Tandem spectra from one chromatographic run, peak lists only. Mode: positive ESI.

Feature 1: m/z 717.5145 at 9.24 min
mz <- c(117.0919, 157.1223, 175.1338, 184.0747, 186.1256, 233.1774, 389.2534, 447.2988, 467.3121, 505.3375, 563.3791, 621.4209, 679.4613, 715.5347)
relInt <- c(1.000, 0.389, 0.649, 0.466, 0.365, 0.436, 0.812, 0.844, 0.361, 0.640, 0.477, 0.652, 0.562, 0.435)

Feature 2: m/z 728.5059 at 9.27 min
mz <- c(117.0911, 337.1078, 338.1089, 389.2549, 447.3003, 505.3398, 563.3802, 679.4704, 725.5066, 725.8378, 726.1739, 726.5126, 726.8408, 728.5055)
relInt <- c(0.032, 0.185, 0.044, 0.045, 0.040, 0.045, 0.035, 0.037, 0.185, 0.230, 0.163, 0.107, 0.034, 1.000)

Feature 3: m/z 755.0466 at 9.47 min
mz <- c(115.0767, 117.0922, 157.1055, 175.1342, 184.0745, 186.1250, 233.1753, 389.2543, 447.2972, 505.3366, 563.3815, 621.4214, 679.4625, 737.5067)
relInt <- c(0.372, 0.564, 0.399, 0.735, 1.000, 0.515, 0.412, 0.771, 0.906, 0.942, 0.761, 0.658, 0.640, 0.433)

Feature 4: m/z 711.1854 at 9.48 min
mz <- c(108.0875, 117.0916, 157.1230, 175.1348, 233.1748, 250.2538, 262.2549, 263.2582, 280.2652, 365.1389, 366.1416, 516.4835, 534.4898, 709.5226)
relInt <- c(0.163, 0.168, 0.105, 0.139, 0.089, 0.141, 1.000, 0.092, 0.155, 0.207, 0.188, 0.188, 0.130, 0.108)

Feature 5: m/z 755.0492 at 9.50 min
mz <- c(115.0755, 117.0922, 157.1250, 175.1326, 184.0740, 186.1267, 361.2752, 389.2534, 447.2977, 505.3348, 563.3816, 621.4188, 679.4657, 751.5243)
relInt <- c(0.221, 0.330, 0.209, 0.248, 1.000, 0.228, 0.227, 0.375, 0.451, 0.360, 0.318, 0.345, 0.225, 0.218)

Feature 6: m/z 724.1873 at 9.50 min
mz <- c(117.0931, 175.1345, 380.2458, 389.2534, 409.2723, 438.2936, 447.2980, 467.3122, 496.3316, 505.3347, 621.4178, 679.4662, 720.9943, 721.4927)
relInt <- c(0.769, 0.564, 0.578, 0.784, 0.662, 0.662, 0.971, 1.000, 0.976, 0.651, 0.689, 0.986, 0.627, 0.791)

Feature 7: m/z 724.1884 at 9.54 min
mz <- c(117.0911, 361.2743, 380.2452, 389.2536, 409.2700, 438.2920, 438.7942, 447.2937, 467.3132, 496.3345, 525.3527, 621.4194, 679.4621, 721.5031)
relInt <- c(0.987, 0.576, 0.718, 0.812, 0.887, 1.000, 0.766, 0.876, 0.742, 0.692, 0.807, 0.611, 0.860, 0.605)

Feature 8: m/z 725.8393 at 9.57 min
mz <- c(117.0933, 380.2460, 409.2664, 438.2928, 438.7903, 447.2958, 467.3138, 496.3357, 505.3380, 525.3591, 554.3782, 563.3798, 679.4648, 725.8378)
relInt <- c(0.075, 0.063, 0.071, 0.054, 0.055, 0.083, 0.056, 0.061, 0.056, 0.048, 0.047, 0.065, 0.058, 1.000)

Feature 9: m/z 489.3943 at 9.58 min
mz <- c(233.1542, 487.3648, 489.3958)
relInt <- c(0.201, 1.000, 0.856)

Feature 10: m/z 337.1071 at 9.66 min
mz <- c(335.1855, 337.1070)
relInt <- c(0.069, 1.000)

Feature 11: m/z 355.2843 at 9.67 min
mz <- c(354.3795, 354.4124, 355.2179, 355.2845, 355.4149)
relInt <- c(0.036, 0.189, 0.038, 1.000, 0.085)

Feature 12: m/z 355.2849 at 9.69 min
mz <- c(174.9897, 189.0075, 245.0351, 353.2794, 355.2851)
relInt <- c(0.032, 0.034, 0.041, 0.036, 1.000)

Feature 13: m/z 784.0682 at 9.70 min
mz <- c(115.0756, 117.0922, 157.1052, 175.1338, 184.0751, 186.1279, 233.1772, 389.2535, 447.2975, 505.3390, 563.3781, 621.4229, 679.4642, 737.5062)
relInt <- c(0.129, 0.360, 0.126, 0.276, 1.000, 0.159, 0.158, 0.203, 0.312, 0.214, 0.209, 0.177, 0.274, 0.195)

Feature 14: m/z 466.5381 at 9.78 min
mz <- c(85.1021, 133.1028, 135.1168, 242.2842, 264.2695, 265.2690, 282.2811, 464.5188, 466.5382)
relInt <- c(0.021, 0.020, 0.032, 0.027, 0.152, 0.027, 0.037, 0.022, 1.000)

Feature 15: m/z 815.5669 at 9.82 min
mz <- c(117.0912, 157.1211, 175.1329, 186.1258, 233.1740, 389.2533, 447.2944, 505.3379, 563.3814, 621.4230, 679.4651, 737.5044, 795.5473, 815.5676)
relInt <- c(0.045, 0.023, 0.027, 0.046, 0.027, 0.054, 0.044, 0.068, 0.045, 0.036, 0.045, 0.039, 0.022, 1.000)

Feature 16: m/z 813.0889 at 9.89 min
mz <- c(117.0912, 157.1237, 175.1333, 186.1245, 215.1459, 233.1776, 331.2093, 389.2566, 447.2964, 505.3360, 563.3806, 621.4225, 679.4649, 737.5043)
relInt <- c(0.913, 0.494, 0.665, 0.685, 0.435, 0.512, 0.370, 0.778, 0.830, 0.953, 0.963, 0.873, 1.000, 0.665)

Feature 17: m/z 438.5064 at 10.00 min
mz <- c(109.1023, 438.5070)
relInt <- c(0.054, 1.000)

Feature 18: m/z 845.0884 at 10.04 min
mz <- c(117.0917, 157.1233, 175.1329, 186.1255, 389.2542, 447.2944, 505.3400, 563.3797, 621.4164, 679.4677, 737.5087, 795.5484, 843.5800, 845.0901)
relInt <- c(0.040, 0.039, 0.029, 0.043, 0.042, 0.060, 0.048, 0.062, 0.051, 0.058, 0.054, 0.033, 0.071, 1.000)

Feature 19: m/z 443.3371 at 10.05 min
mz <- c(95.0860, 109.1035, 149.1366, 175.1516, 177.0300, 179.0681, 215.1787, 259.0356, 315.1000, 333.1099, 389.1730, 440.5150, 441.3153, 443.3377)
relInt <- c(0.030, 0.030, 0.029, 0.028, 0.040, 0.064, 0.035, 0.052, 0.066, 0.028, 0.061, 0.032, 0.034, 1.000)

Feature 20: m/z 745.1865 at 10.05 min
mz <- c(117.0913, 262.2550, 263.2566, 280.2650, 409.2719, 438.2940, 496.3324, 505.3354, 527.3037, 528.3085, 544.5107, 546.5272, 562.5228, 745.1865)
relInt <- c(0.085, 0.689, 0.153, 0.112, 0.118, 0.099, 0.099, 0.087, 0.382, 0.114, 0.199, 0.085, 0.166, 1.000)

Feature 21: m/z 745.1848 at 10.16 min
mz <- c(117.0919, 175.1352, 380.2492, 389.2514, 409.2696, 438.2935, 447.2969, 496.3347, 505.3345, 525.3533, 621.4189, 679.4629, 737.5054, 745.1852)
relInt <- c(0.093, 0.096, 0.097, 0.096, 0.099, 0.126, 0.088, 0.084, 0.089, 0.083, 0.079, 0.087, 0.111, 1.000)

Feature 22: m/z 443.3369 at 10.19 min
mz <- c(177.0305, 179.0694, 259.0388, 315.1000, 333.1091, 389.1717, 441.3202, 443.3361)
relInt <- c(0.042, 0.049, 0.065, 0.042, 0.055, 0.109, 0.057, 1.000)

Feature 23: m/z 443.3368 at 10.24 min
mz <- c(123.1173, 179.0698, 259.0374, 315.0967, 333.1092, 389.1709, 440.5136, 441.3301, 443.3369)
relInt <- c(0.029, 0.027, 0.041, 0.070, 0.028, 0.065, 0.034, 0.042, 1.000)

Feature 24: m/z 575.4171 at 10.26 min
mz <- c(87.0437, 99.0809, 108.0861, 115.0783, 117.0917, 157.1227, 175.1323, 233.1763, 331.2133, 389.2506, 447.2919, 505.3409, 563.3833, 575.4141)
relInt <- c(0.087, 0.127, 0.171, 0.080, 0.288, 0.121, 0.130, 0.130, 0.084, 0.094, 0.075, 0.098, 0.089, 1.000)

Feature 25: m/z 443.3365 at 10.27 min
mz <- c(135.1169, 139.0766, 191.0218, 315.0976, 333.1038, 389.1702, 440.5167, 441.3190, 443.3373)
relInt <- c(0.032, 0.025, 0.022, 0.046, 0.024, 0.066, 0.035, 0.034, 1.000)

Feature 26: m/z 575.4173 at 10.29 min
mz <- c(87.0452, 108.0863, 115.0772, 117.0918, 137.1070, 157.1225, 175.1350, 233.1743, 389.2547, 412.3655, 447.2933, 505.3391, 563.3867, 575.4137)
relInt <- c(0.146, 0.213, 0.157, 0.282, 0.127, 0.199, 0.132, 0.193, 0.154, 0.133, 0.156, 0.130, 0.164, 1.000)

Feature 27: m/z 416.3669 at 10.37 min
mz <- c(150.0672, 151.0759, 152.0808, 164.0835, 177.0915, 191.1070, 416.3652)
relInt <- c(0.187, 1.000, 0.163, 0.043, 0.045, 0.202, 0.234)

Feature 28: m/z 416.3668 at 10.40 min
mz <- c(150.0678, 151.0755, 152.0815, 177.0909, 191.1077, 416.3672)
relInt <- c(0.179, 1.000, 0.100, 0.043, 0.173, 0.256)

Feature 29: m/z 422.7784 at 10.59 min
mz <- c(121.1005, 133.1061, 134.9841, 135.1168, 152.9960, 162.9781, 180.9900, 181.9953, 199.0004, 237.0530)
relInt <- c(0.052, 0.042, 0.064, 0.049, 0.474, 0.239, 1.000, 0.066, 0.170, 0.101)

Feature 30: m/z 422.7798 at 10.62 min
mz <- c(109.1009, 134.9823, 152.9947, 162.9804, 180.9905, 181.9923, 199.0007, 237.0540, 420.4253)
relInt <- c(0.049, 0.121, 0.439, 0.294, 1.000, 0.055, 0.194, 0.061, 0.048)

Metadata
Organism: Homo sapiens
Mass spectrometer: maXis
Study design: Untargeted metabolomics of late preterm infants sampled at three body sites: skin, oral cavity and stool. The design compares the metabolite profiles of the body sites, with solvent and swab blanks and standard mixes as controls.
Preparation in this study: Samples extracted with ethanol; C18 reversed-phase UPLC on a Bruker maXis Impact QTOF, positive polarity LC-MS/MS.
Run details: clinical group: healthy late preterm infant; method: C18 RP-UPLC maXis Impact positive mode; material: oral cavity swab
MassIVE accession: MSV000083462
